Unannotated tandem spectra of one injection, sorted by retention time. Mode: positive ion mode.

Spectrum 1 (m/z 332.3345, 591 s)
        Mass  Rel. Int. %
-------------------------
     91.1578         18.4
     92.1727          6.4
    240.5161        100.0
    241.5175         13.5
    329.5388          7.1
    330.5264          5.1
    330.8242          4.7

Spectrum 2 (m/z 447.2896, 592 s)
        Mass  Rel. Int. %
-------------------------
    444.6683          2.7
    444.8885          7.3
    445.7463        100.0

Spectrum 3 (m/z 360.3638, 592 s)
        Mass  Rel. Int. %
-------------------------
     91.1598         24.9
    268.5745        100.0
    269.5771         17.7
    313.5243         14.5
    357.6159          7.8
    358.6244         16.4
    358.7097          9.6

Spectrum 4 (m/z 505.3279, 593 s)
        Mass  Rel. Int. %
-------------------------
    457.7424         30.6
    461.8097         61.2
    464.7938         30.6
    502.8291        100.0
    502.9337         68.2
    503.2992         89.4
    505.3234         49.4

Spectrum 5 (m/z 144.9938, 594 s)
        Mass  Rel. Int. %
-------------------------
    104.0735         28.9
    106.0744         11.2
    122.1003        100.0
    123.1041          4.6
    124.0993         40.3
    132.1048         46.4
    134.1009         10.2

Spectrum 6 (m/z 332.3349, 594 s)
        Mass  Rel. Int. %
-------------------------
     91.1610         46.7
    158.8730         12.2
    240.5133        100.0
    241.5119         19.9
    273.4340         14.8
    329.5235         15.3
    330.5170         15.1

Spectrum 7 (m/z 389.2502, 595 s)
        Mass  Rel. Int. %
-------------------------
    317.5029         14.7
    386.6908         13.0
    387.6441        100.0

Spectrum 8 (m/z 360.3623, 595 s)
        Mass  Rel. Int. %
-------------------------
     91.1574         36.2
    256.4200          8.1
    268.5722        100.0
    269.5775         25.8
    313.5181         23.2
    357.6194         21.5
    358.6151          6.2
    358.6949          7.9

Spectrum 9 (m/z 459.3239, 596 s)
        Mass  Rel. Int. %
-------------------------
    413.6606         33.3
    457.7845        100.0

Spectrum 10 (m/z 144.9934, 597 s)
        Mass  Rel. Int. %
-------------------------
    104.0750         16.9
    105.0666          3.8
    106.0723         10.4
    122.1006        100.0
    124.1011         18.9
    132.1066         28.3
    134.1063          8.4

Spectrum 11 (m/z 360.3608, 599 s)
        Mass  Rel. Int. %
-------------------------
     91.1572         11.2
    255.4151         12.1
    268.5710        100.0
    269.5754         22.4
    289.4490          9.1
    313.5156         16.8
    314.5153         10.0
    357.6198         24.3
    358.6361          8.2

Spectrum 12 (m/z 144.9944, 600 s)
        Mass  Rel. Int. %
-------------------------
    104.0721         24.0
    106.0713          7.4
    122.1000        100.0
    123.0963          4.4
    124.1006         56.8
    132.1056         35.2
    134.1040          8.8

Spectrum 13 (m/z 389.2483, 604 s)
        Mass  Rel. Int. %
-------------------------
    287.4311         16.6
    296.6208         12.5
    303.4381         10.4
    317.4970         14.5
    386.6857         16.6
    387.6416        100.0

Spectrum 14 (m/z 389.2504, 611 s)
        Mass  Rel. Int. %
-------------------------
    249.3356         14.6
    287.4705          8.9
    317.5002          9.2
    342.5410         16.2
    387.6461        100.0

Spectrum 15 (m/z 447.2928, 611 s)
        Mass  Rel. Int. %
-------------------------
    443.7531          2.3
    444.7729          4.6
    445.7498        100.0

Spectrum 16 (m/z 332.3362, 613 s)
        Mass  Rel. Int. %
-------------------------
     91.1594         25.2
    240.5134        100.0
    241.5121         18.4
    242.5169          6.9
    329.5247         12.8
    330.6624          3.8

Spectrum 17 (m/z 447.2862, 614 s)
        Mass  Rel. Int. %
-------------------------
    444.7786          4.3
    445.4102          3.6
    445.7404        100.0

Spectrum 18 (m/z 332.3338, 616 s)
        Mass  Rel. Int. %
-------------------------
     91.1562         16.9
     92.1611         12.7
    240.5103        100.0
    241.5166         15.0
    329.5198          7.7
    330.5229         20.8

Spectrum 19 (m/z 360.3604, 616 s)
        Mass  Rel. Int. %
-------------------------
     91.1629         16.2
    268.5671        100.0
    269.5767         17.0
    313.5059         12.7
    314.5264          6.0
    357.6161         17.0
    358.6159         15.7
    358.7405          5.8

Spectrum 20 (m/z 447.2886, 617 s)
        Mass  Rel. Int. %
-------------------------
    443.7753          2.4
    444.7765          7.4
    445.7429        100.0

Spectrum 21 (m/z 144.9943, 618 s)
        Mass  Rel. Int. %
-------------------------
    104.0756         17.4
    106.0719          7.7
    122.1001        100.0
    124.1002         45.9
    132.1056         64.3
    134.1078         16.2

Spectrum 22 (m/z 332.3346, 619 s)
        Mass  Rel. Int. %
-------------------------
     91.1585         46.0
    240.5111        100.0
    241.5224         15.8
    329.5109         13.0
    330.5342          5.5

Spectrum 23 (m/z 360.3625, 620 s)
        Mass  Rel. Int. %
-------------------------
     91.1580         30.3
    255.4125          6.3
    268.5720        100.0
    269.5684         10.0
    313.5105         17.1
    357.6185         16.4
    358.6276          8.6

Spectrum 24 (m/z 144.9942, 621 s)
        Mass  Rel. Int. %
-------------------------
    104.0731         16.5
    106.0742          5.9
    122.1003        100.0
    123.1026          4.1
    124.0995         47.8
    132.1067         22.9
    134.1012         11.1

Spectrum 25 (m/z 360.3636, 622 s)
        Mass  Rel. Int. %
-------------------------
     91.1580         12.2
    255.4093          6.4
    268.5721        100.0
    269.5707         26.1
    270.5800          7.7
    313.5066         14.9
    314.5137          4.4
    357.6176         19.7
    358.6132          6.7

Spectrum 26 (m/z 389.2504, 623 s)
        Mass  Rel. Int. %
-------------------------
    287.4422         11.1
    387.6346        100.0

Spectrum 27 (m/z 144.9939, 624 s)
        Mass  Rel. Int. %
-------------------------
    103.9889         23.9
    105.9841          7.6
    122.0009        100.0
    123.0002          4.6
    124.0010         31.5
    131.9961         36.7
    133.9974         13.9

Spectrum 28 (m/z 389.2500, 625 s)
        Mass  Rel. Int. %
-------------------------
    233.1277         14.7
    341.2535         11.9
    385.3615         15.1
    386.3555         10.7
    387.3322        100.0

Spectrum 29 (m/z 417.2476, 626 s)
        Mass  Rel. Int. %
-------------------------
    249.1288         13.6
    313.2698          3.3
    371.3124         13.0
    372.3220          3.2
    415.3776        100.0

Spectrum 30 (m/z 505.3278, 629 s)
        Mass  Rel. Int. %
-------------------------
    321.1892          3.2
    335.1774          2.8
    337.2006         36.9
    338.2044          4.6
    339.1865          3.6
    365.2261          4.4
    371.3114          2.2
    403.3056          4.6
    460.3416          2.1
    471.3832          2.7
    501.4455          3.0
    503.4402        100.0

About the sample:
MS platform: micrOTOF-Q II
Study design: Hearts of C3H/HeJ mice infected with Trypanosoma cruzi were extracted into aqueous and organic fractions and profiled by LC-MS to study determinants of Chagas disease progression. Samples cover different infection durations and extract types, plus QC, blanks and check mixes.
Run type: blank
Study: Determinants of Chagas disease progression
Keywords: Chagas disease, Trypanosoma cruzi, heart, cardiac, GNPS, mouse
Accession: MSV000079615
